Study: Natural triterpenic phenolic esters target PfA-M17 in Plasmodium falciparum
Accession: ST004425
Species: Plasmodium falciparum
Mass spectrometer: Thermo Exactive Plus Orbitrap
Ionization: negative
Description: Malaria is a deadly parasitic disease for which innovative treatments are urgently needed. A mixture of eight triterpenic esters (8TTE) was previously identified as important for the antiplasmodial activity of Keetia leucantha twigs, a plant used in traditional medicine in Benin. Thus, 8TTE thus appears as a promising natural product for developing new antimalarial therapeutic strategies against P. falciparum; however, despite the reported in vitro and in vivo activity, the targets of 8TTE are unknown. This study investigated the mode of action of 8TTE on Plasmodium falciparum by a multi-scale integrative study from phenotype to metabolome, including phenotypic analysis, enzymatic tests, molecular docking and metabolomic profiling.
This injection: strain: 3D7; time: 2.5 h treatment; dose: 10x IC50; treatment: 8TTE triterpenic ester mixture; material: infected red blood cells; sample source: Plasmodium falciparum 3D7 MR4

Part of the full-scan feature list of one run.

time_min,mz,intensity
8.69,194.094,1.8e6
8.69,218.089,8.0e5
8.70,160.998,1.1e6
8.70,196.091,6.6e5
8.71,103.040,4.4e6
8.76,322.043,1.8e6
8.76,267.065,6.2e5
8.80,171.027,1.0e6
8.81,178.972,1.7e6
8.83,89.024,2.7e6
8.83,217.002,1.7e6
8.83,127.001,1.4e6
8.87,116.972,1.6e6
8.91,223.019,2.9e6
8.93,130.050,3.1e6
8.96,198.051,6.6e5
8.98,88.040,7.1e5
8.98,212.053,4.5e5
9.00,96.969,4.5e6
9.03,153.016,6.1e5
9.06,119.946,7.2e5
9.07,143.991,2.2e6
9.07,124.983,1.9e6
9.08,103.040,3.5e6
9.10,97.965,1.0e6
9.12,143.991,2.6e6
9.12,124.983,2.6e6
9.12,188.017,1.2e6
9.13,103.040,3.0e6
9.13,171.986,5.8e5
9.14,181.946,4.8e5
9.17,155.009,2.6e6
9.18,87.008,2.1e6
9.18,146.965,1.1e6
9.22,156.990,1.2e6
9.22,99.006,8.5e5
9.22,250.993,6.8e5
9.22,154.928,5.1e5
9.23,160.998,5.4e5
9.26,159.066,9.4e5
9.26,196.092,4.5e5
9.27,219.086,2.0e6
9.33,267.065,6.4e5
9.34,185.042,2.5e6
9.34,217.002,1.8e6
9.34,308.124,1.2e6
9.34,181.009,9.7e5
9.34,201.025,8.5e5
9.34,217.107,8.4e5
9.34,110.975,5.6e5
9.34,121.031,5.5e5
9.36,155.032,6.7e5
9.37,169.047,1.0e6
9.38,218.139,4.1e6
9.38,113.022,4.5e5
9.39,158.118,3.8e6
9.39,200.165,2.6e6
9.41,115.040,9.9e5
9.45,144.967,7.0e5
9.48,197.006,2.2e6
9.48,213.037,8.3e5
9.48,206.967,4.5e5
9.58,540.052,2.0e6
9.59,993.652,1.8e6
9.59,601.076,5.3e5
9.65,218.139,2.8e6
9.66,200.165,2.3e6
9.66,201.025,8.0e5
9.66,276.198,7.8e5
9.68,158.118,2.9e6
9.71,201.025,8.7e5
9.72,364.117,1.1e6
9.73,218.139,2.8e6
9.73,217.002,1.9e6
9.73,230.175,1.0e6
9.73,194.095,5.3e5
9.74,276.198,1.6e6
9.78,223.019,2.0e6
9.83,217.002,2.0e6
9.87,320.091,1.2e6
9.88,218.139,3.0e6
9.90,223.019,2.3e6
9.93,173.002,9.3e5
9.95,217.002,2.1e6
9.96,230.175,1.3e6
10.00,223.019,2.5e6
10.00,181.009,8.0e5
10.05,155.001,5.5e5
10.06,178.972,8.4e5
10.16,377.112,4.8e5
10.22,201.168,4.8e5
10.29,200.165,4.0e6
10.29,223.019,2.5e6
10.29,217.002,2.4e6
10.29,313.080,1.6e6
10.29,282.168,6.0e5
10.29,299.005,4.2e5
10.30,230.175,1.5e6
10.34,223.019,2.2e6
10.34,213.017,1.5e6
10.34,205.028,7.5e5
10.35,147.066,7.4e5
10.40,223.019,2.3e6
10.42,155.032,5.7e5
10.51,223.019,2.2e6
10.51,373.306,6.5e5
10.51,451.350,5.0e5
10.52,312.157,5.6e5
10.52,115.040,4.6e5
10.57,245.113,2.7e6
10.57,421.004,5.4e5
10.58,405.030,1.3e6
10.58,647.063,7.6e5
10.58,267.095,4.6e5
10.59,345.009,4.8e5
10.62,429.368,7.7e5
10.63,200.165,2.9e6
10.63,242.175,9.2e5
10.63,277.201,6.9e5
10.69,275.201,1.2e6
10.69,310.168,1.1e6
10.69,274.202,1.0e6
10.69,214.175,5.2e5
10.71,185.042,2.1e6
10.71,298.162,6.0e5
10.73,263.070,6.9e5
10.75,223.019,2.4e6
10.75,390.285,8.7e5
10.76,378.186,4.9e5
10.78,223.019,2.3e6
10.80,142.020,6.7e5
10.80,123.021,4.9e5
10.80,260.113,4.7e5
10.85,485.133,6.6e5
10.87,223.019,2.2e6
10.94,217.002,1.9e6
10.95,233.102,3.7e6
10.96,445.015,5.5e5
10.96,717.067,5.1e5
10.97,695.085,1.6e6
10.98,369.020,1.4e6
10.98,184.061,1.0e6
10.98,262.165,5.5e5
10.98,710.096,5.4e5
11.01,219.086,9.4e5
11.02,259.129,4.2e5
11.05,217.002,1.8e6
11.07,219.086,1.1e6
11.08,127.001,5.1e5
11.09,337.043,9.5e5
11.10,350.102,5.6e5
11.11,218.139,2.8e6
11.11,129.055,1.2e6
11.12,223.019,2.2e6
11.16,219.086,1.3e6
11.18,296.183,3.8e6
11.18,218.139,3.3e6
11.18,310.168,5.8e5
11.20,219.086,1.3e6
11.20,173.129,8.3e5
11.20,128.951,7.3e5
11.20,254.175,5.3e5
11.21,141.092,5.8e5
11.22,259.021,8.9e5
11.22,171.066,4.9e5
11.22,229.011,4.8e5
11.23,174.898,3.8e6
11.23,213.038,4.7e5
11.23,114.092,4.4e5
11.24,295.092,5.8e5
11.24,516.217,5.3e5
11.25,172.900,4.7e6
11.25,261.037,1.3e6
11.26,294.254,1.6e6
11.26,199.001,1.5e6
11.26,635.121,1.4e6
11.26,429.368,5.5e5
11.26,415.033,5.3e5
11.26,657.103,5.0e5
11.26,218.905,4.3e5
11.26,166.974,4.3e5
11.27,237.091,1.4e6
11.27,158.526,5.2e5
11.27,254.175,5.1e5
11.27,160.935,4.6e5
11.27,341.024,4.4e5
11.27,180.028,4.2e5
11.28,116.928,2.9e6
11.29,341.316,6.2e5
11.29,282.206,5.0e5
11.30,130.944,1.7e6
11.30,117.055,1.1e6
11.30,343.040,7.1e5
11.30,136.076,6.7e5
11.31,289.212,1.8e6
11.31,228.160,7.4e5
11.31,285.254,7.1e5
11.31,330.227,6.9e5
11.32,248.032,4.2e6
11.32,217.002,3.8e6
